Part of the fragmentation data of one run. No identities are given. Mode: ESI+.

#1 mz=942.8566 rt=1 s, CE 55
* 626.5071 -> 100
* 524.4640 -> 88
* 382.2611 -> 84
* 417.4614 -> 79

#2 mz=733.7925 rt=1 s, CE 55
* 661.2933 -> 100
* 58.0229 -> 90
* 553.7578 -> 88
* 595.8761 -> 86
* 404.8648 -> 81

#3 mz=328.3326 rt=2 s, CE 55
* 299.5164 -> 100
* 288.1436 -> 90
* 277.4274 -> 87
* 148.1241 -> 86
* 78.7203 -> 84
* 163.2697 -> 84
* 62.1926 -> 76
* 54.6202 -> 70

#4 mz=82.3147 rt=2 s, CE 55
* 55.5499 -> 100
* 56.8998 -> 77
* 79.3272 -> 76
* 65.2510 -> 71

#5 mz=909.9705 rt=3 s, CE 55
* 511.0788 -> 100
* 904.0654 -> 90
* 468.0439 -> 83
* 105.0565 -> 75

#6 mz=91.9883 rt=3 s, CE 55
* 63.8591 -> 100
* 65.8986 -> 91
* 62.4572 -> 88

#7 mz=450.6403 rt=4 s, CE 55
* 296.6093 -> 100
* 396.2864 -> 96
* 248.4092 -> 90
* 83.4240 -> 88
* 133.7651 -> 83
* 76.1856 -> 79
* 50.1003 -> 70

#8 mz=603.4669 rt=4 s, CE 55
* 183.3118 -> 100
* 112.7667 -> 99
* 139.3634 -> 92
* 78.6695 -> 91
* 81.4322 -> 87
* 283.5857 -> 86
* 59.7230 -> 86
* 141.2738 -> 86
* 75.8449 -> 76
* 73.3627 -> 75
* 50.5350 -> 68

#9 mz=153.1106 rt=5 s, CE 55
* 68.3941 -> 100
* 53.6228 -> 94
* 66.7212 -> 87
* 56.1259 -> 84
* 54.4782 -> 81

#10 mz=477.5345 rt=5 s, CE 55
* 149.8005 -> 100
* 189.4649 -> 99
* 87.3743 -> 97
* 75.1583 -> 95
* 214.0719 -> 92
* 136.2274 -> 89
* 220.9187 -> 87
* 63.5901 -> 84
* 76.6430 -> 83

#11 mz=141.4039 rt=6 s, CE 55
* 107.8057 -> 100
* 84.9928 -> 94
* 102.9011 -> 94
* 104.8144 -> 91
* 90.5168 -> 87
* 80.2989 -> 82
* 89.7687 -> 81
* 63.2610 -> 80
* 56.0952 -> 79
* 133.2282 -> 79
* 54.1685 -> 75
* 83.8839 -> 73
* 50.6582 -> 68

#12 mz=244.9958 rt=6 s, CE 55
* 145.5845 -> 100
* 139.2507 -> 94
* 148.7609 -> 90
* 182.5135 -> 87
* 150.3749 -> 87
* 51.8894 -> 79
* 63.9793 -> 78
* 67.3138 -> 74
* 59.6107 -> 74
* 62.8544 -> 71
* 59.1232 -> 65

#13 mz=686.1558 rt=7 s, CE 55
* 345.6552 -> 100
* 106.0900 -> 86
* 57.4008 -> 70

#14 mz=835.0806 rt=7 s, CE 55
* 479.0645 -> 100
* 380.0928 -> 85
* 497.0315 -> 84
* 91.9391 -> 79
* 244.1973 -> 77
* 66.0165 -> 68

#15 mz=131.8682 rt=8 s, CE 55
* 76.9316 -> 100
* 111.4051 -> 100
* 58.5276 -> 95
* 51.4148 -> 87

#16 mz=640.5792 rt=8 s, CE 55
* 552.6884 -> 100
* 297.1850 -> 86
* 499.2664 -> 86
* 285.2097 -> 84
* 208.2019 -> 77
* 192.0741 -> 75
* 501.4646 -> 73
* 63.0704 -> 63

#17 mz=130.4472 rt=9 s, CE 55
* 69.6449 -> 100
* 67.6573 -> 90
* 62.8213 -> 89

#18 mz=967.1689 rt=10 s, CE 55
* 760.6255 -> 100
* 529.7223 -> 100
* 486.7051 -> 94
* 435.0280 -> 90
* 180.0458 -> 88
* 171.8810 -> 87
* 139.1168 -> 83

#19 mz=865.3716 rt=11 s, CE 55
* 597.7178 -> 100
* 285.1602 -> 91
* 527.0543 -> 88
* 496.1320 -> 88
* 571.7697 -> 75
* 178.9122 -> 75
* 119.1305 -> 73
* 69.9333 -> 62

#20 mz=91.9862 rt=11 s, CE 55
* 74.5346 -> 100
* 52.8955 -> 90
* 55.4700 -> 83

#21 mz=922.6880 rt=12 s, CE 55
* 197.0889 -> 100
* 514.9500 -> 94
* 294.9416 -> 93
* 94.9374 -> 88
* 219.7766 -> 87
* 65.0433 -> 87

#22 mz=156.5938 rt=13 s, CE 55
* 110.5160 -> 100
* 77.8714 -> 98
* 53.0089 -> 88

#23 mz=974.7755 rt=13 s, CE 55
* 614.4282 -> 100
* 428.9092 -> 95
* 638.7009 -> 88
* 258.9069 -> 77

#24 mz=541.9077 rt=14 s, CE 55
* 397.8826 -> 100
* 124.9151 -> 90
* 519.3980 -> 76
* 505.2905 -> 75

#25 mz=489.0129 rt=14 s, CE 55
* 176.0784 -> 100
* 224.8065 -> 95
* 93.8744 -> 92
* 107.9998 -> 89

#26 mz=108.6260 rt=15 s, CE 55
* 79.5024 -> 100
* 87.4332 -> 98
* 55.7619 -> 79

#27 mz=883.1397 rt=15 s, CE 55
* 700.7805 -> 100
* 781.5761 -> 93
* 317.0706 -> 89
* 331.3622 -> 80

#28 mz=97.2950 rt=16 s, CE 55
* 89.0134 -> 100
* 65.6942 -> 100
* 85.7539 -> 94
* 54.1818 -> 84
* 54.4342 -> 78

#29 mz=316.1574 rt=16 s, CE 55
* 134.8795 -> 100
* 136.8278 -> 88
* 187.6735 -> 86
* 275.4702 -> 83
* 112.4578 -> 81
* 57.2369 -> 72
* 63.0733 -> 72
* 59.7429 -> 66

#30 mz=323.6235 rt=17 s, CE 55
* 175.1078 -> 100
* 102.1878 -> 99
* 63.1130 -> 89
* 77.4892 -> 87
* 80.0833 -> 87
* 86.0862 -> 86
* 64.1394 -> 85
* 77.5938 -> 83
* 63.3608 -> 83
* 50.1003 -> 72

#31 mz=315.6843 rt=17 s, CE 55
* 308.6738 -> 100
* 214.8915 -> 80
* 60.1258 -> 77
* 58.7814 -> 65

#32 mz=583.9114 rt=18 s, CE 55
* 108.3857 -> 100
* 116.8011 -> 99
* 98.3979 -> 98
* 338.7688 -> 97
* 92.2133 -> 95
* 83.3175 -> 93
* 140.2884 -> 92

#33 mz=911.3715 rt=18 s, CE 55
* 804.8079 -> 100
* 633.9202 -> 84
* 242.2785 -> 75
* 462.6675 -> 75
* 124.9378 -> 75
* 222.9557 -> 74
* 354.3730 -> 62
* 68.0711 -> 61

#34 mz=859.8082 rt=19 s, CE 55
* 824.0688 -> 100
* 622.7350 -> 86
* 596.0467 -> 76
* 479.0992 -> 76
* 408.2473 -> 75
* 251.1875 -> 72
* 310.8863 -> 63
* 62.9413 -> 62
* 132.0431 -> 59
* 66.9395 -> 59
* 77.0159 -> 58

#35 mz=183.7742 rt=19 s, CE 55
* 86.5413 -> 100
* 176.5471 -> 88
* 77.3868 -> 76
* 155.2929 -> 74
* 91.3974 -> 72
* 75.8699 -> 71
* 74.3676 -> 70
* 66.7884 -> 66

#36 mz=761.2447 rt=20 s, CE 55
* 653.9133 -> 100
* 126.9491 -> 88
* 163.8243 -> 87
* 234.7576 -> 78
* 247.7874 -> 78
* 427.1221 -> 78

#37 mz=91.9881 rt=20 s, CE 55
* 66.9622 -> 100
* 76.0467 -> 99
* 82.0387 -> 92
* 88.8854 -> 84
* 89.0471 -> 83
* 91.9877 -> 79
* 53.9847 -> 78
* 76.9180 -> 74
* 87.9573 -> 72
* 80.8845 -> 68
* 56.9893 -> 67
* 56.0538 -> 67
* 72.0839 -> 65
* 57.0489 -> 61
* 52.9448 -> 59
* 50.9903 -> 58
* 50.9850 -> 55

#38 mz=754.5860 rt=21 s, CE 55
* 168.1991 -> 100
* 87.2919 -> 96
* 173.9674 -> 90
* 76.3372 -> 81
* 55.4701 -> 67

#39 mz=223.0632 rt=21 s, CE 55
* 101.0285 -> 100
* 180.1378 -> 97
* 217.1418 -> 92
* 80.0548 -> 87
* 69.9067 -> 81

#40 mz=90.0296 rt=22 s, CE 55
* 54.6182 -> 100
* 77.6884 -> 85
* 58.1006 -> 84
* 58.4831 -> 84
* 82.6266 -> 76

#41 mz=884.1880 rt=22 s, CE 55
* 427.8153 -> 100
* 108.9735 -> 98
* 282.9748 -> 95
* 532.2901 -> 94
* 590.3405 -> 93

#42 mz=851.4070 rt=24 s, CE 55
* 479.3362 -> 100
* 282.9747 -> 90
* 189.8093 -> 90
* 271.7578 -> 90

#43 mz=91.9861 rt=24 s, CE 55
* 52.5241 -> 100
* 72.5310 -> 93
* 50.5388 -> 86
* 51.8639 -> 84
* 55.0280 -> 73

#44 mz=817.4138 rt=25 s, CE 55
* 653.7836 -> 100
* 772.2184 -> 95
* 141.9787 -> 88
* 380.0452 -> 87
* 147.8415 -> 83
* 394.9082 -> 83
* 367.8915 -> 82
* 251.2264 -> 80

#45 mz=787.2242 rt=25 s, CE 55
* 442.6624 -> 100
* 682.7040 -> 90
* 123.8663 -> 89
* 256.0716 -> 87
* 59.9544 -> 85
* 248.1506 -> 85
* 377.0407 -> 84
* 673.0687 -> 84
* 55.0733 -> 64

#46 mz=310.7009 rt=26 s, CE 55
* 239.8484 -> 100
* 109.5050 -> 93
* 161.6152 -> 91
* 141.0412 -> 90
* 94.0582 -> 89
* 178.5377 -> 89
* 55.3471 -> 75
* 51.2565 -> 72
* 54.3436 -> 65

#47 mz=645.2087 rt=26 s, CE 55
* 459.1287 -> 100
* 277.9959 -> 100
* 192.9695 -> 96
* 465.6508 -> 95
* 103.0763 -> 95
* 430.9683 -> 89
* 469.5252 -> 85

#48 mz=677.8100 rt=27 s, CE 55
* 443.6831 -> 100
* 320.1196 -> 97
* 206.0149 -> 92
* 137.1168 -> 85
* 70.9719 -> 80
* 51.9035 -> 79

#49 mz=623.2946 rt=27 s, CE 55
* 460.9480 -> 100
* 338.5023 -> 92
* 157.5327 -> 87
* 110.1926 -> 83
* 51.7867 -> 79
* 77.0865 -> 76
* 56.1539 -> 73

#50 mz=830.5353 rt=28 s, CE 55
* 91.9887 -> 100
* 139.1302 -> 87
* 279.0645 -> 85
* 57.9411 -> 82
* 295.7364 -> 81
* 321.7003 -> 80
* 115.0981 -> 75

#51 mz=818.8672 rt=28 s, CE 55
* 495.3939 -> 100
* 129.8853 -> 68
* 226.9865 -> 66
* 61.0326 -> 61

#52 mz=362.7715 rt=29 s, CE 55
* 78.4411 -> 100
* 82.2067 -> 97
* 181.4656 -> 95
* 199.9757 -> 91
* 124.2175 -> 89
* 56.6024 -> 88
* 101.6115 -> 87
* 79.8905 -> 84
* 94.1854 -> 84
* 56.8822 -> 80
* 51.2464 -> 79
* 59.7104 -> 73

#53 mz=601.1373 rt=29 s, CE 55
* 198.6785 -> 100
* 227.9041 -> 93
* 104.5855 -> 88
* 398.6259 -> 87
* 275.5322 -> 80
* 121.7264 -> 78
* 73.8851 -> 75
* 59.2856 -> 75
* 51.8066 -> 59

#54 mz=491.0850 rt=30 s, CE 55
* 154.0346 -> 100
* 276.9977 -> 97
* 251.2131 -> 95
* 52.3019 -> 84
* 55.0931 -> 84
* 123.4329 -> 79
* 54.1247 -> 62

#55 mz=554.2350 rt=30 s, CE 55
* 275.4656 -> 100
* 373.8301 -> 93
* 94.3606 -> 89
* 306.1723 -> 86
* 135.0658 -> 83
* 109.2464 -> 82

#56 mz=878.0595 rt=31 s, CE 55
* 779.9766 -> 100
* 303.0901 -> 81
* 207.7985 -> 77
* 87.1136 -> 71

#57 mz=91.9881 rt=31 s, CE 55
* 68.9606 -> 100
* 55.3117 -> 92
* 89.1170 -> 86
* 63.2866 -> 80
* 56.4754 -> 78

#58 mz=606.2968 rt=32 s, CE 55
* 576.3801 -> 100
* 217.2980 -> 76
* 134.7702 -> 74
* 60.6031 -> 63
* 120.0321 -> 62
* 70.6768 -> 58

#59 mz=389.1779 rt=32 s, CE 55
* 225.0509 -> 100
* 181.0009 -> 98
* 221.1195 -> 98
* 269.7364 -> 93

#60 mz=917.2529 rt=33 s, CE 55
* 75.9008 -> 100
* 347.4245 -> 96
* 282.8614 -> 93
* 426.1006 -> 88
* 356.7411 -> 81
* 87.9635 -> 79
* 280.1789 -> 76

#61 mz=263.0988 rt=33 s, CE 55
* 176.2790 -> 100
* 139.9436 -> 99
* 117.1679 -> 91
* 106.7723 -> 90
* 114.6218 -> 90
* 137.1487 -> 84
* 209.3643 -> 80
* 53.2826 -> 75

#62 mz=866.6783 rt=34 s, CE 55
* 861.1475 -> 100
* 239.7787 -> 97
* 154.4716 -> 95
* 324.8429 -> 95
* 172.4771 -> 88
* 125.6581 -> 88
* 84.7963 -> 76
* 63.6410 -> 69

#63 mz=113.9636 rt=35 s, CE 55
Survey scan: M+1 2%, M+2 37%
* 72.9377 -> 100
* 90.9480 -> 20
* 113.9636 -> 6
* 55.0551 -> 6
* 71.9409 -> 5
* 71.9299 -> 4
* 69.0705 -> 3
* 108.9586 -> 3
* 91.0579 -> 2
* 73.0473 -> 2

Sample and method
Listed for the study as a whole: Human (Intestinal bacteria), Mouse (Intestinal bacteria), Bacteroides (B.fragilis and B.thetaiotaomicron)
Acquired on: Thermo Q-Exactive HF
Study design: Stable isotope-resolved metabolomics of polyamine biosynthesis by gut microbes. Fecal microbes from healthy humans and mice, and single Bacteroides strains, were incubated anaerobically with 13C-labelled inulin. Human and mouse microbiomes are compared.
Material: microbial cells
Time: 24 h
Method: Fmoc-derivatization-LC-HRMS
Treatment: 13C-labelled inulin tracer
Study: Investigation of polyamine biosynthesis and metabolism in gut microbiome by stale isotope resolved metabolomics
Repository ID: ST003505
